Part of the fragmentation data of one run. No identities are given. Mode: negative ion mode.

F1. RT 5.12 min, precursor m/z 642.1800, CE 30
- (598.382,2%)
- (642.184,100%)

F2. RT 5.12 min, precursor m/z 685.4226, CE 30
- (655.374,2%)
- (655.403,24%)
- (667.336,2%)
- (685.425,100%)

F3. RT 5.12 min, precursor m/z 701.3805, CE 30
- (657.314,3%)
- (657.360,16%)
- (671.273,11%)
- (701.377,100%)

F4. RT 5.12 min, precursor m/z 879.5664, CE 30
- (879.463,14%)
- (879.565,100%)
- (879.623,2%)

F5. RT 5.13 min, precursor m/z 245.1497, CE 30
- (61.992,100%)

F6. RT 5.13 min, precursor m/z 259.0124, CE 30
- (59.012,24%)
- (96.958,100%)
- (214.914,46%)

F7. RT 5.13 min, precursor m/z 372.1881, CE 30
- (61.989,52%)
- (87.060,41%)
- (116.078,71%)
- (129.101,100%)
- (144.079,53%)

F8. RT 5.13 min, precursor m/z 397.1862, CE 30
- (59.013,5%)
- (153.089,33%)
- (287.163,11%)
- (349.163,100%)

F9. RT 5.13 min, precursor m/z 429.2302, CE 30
- (59.013,4%)
- (61.988,100%)
- (128.035,2%)
- (156.060,5%)
- (200.142,4%)
- (281.118,10%)
- (323.167,8%)
- (394.185,2%)

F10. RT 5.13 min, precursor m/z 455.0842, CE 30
- (99.009,34%)
- (112.988,18%)
- (129.037,26%)
- (155.016,56%)
- (157.009,42%)
- (157.030,28%)
- (187.022,100%)
- (199.008,48%)
- (203.043,48%)
- (231.035,43%)
- (231.053,68%)
- (411.188,46%)

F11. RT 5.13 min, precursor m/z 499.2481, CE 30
- (152.076,4%)
- (437.208,17%)
- (455.225,14%)
- (455.251,20%)
- (499.254,100%)

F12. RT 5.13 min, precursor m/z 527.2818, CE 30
- (483.245,14%)
- (483.258,75%)
- (527.290,100%)

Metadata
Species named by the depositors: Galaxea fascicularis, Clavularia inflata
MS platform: ABI Sciex 6600 TripleTOF
Study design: Two symbiotic corals, the stony coral Galaxea fascicularis and the soft coral Clavularia inflata, were exposed to acute heat stress (33 °C for 72 h) or kept at 27 °C. Whole holobiont metabolomes were compared to identify lineage-specific thermal responses.
Method: HILIC, negative mode
Treatment: control (27 °C)
Time: 72 h
Material: whole coral holobiont
Run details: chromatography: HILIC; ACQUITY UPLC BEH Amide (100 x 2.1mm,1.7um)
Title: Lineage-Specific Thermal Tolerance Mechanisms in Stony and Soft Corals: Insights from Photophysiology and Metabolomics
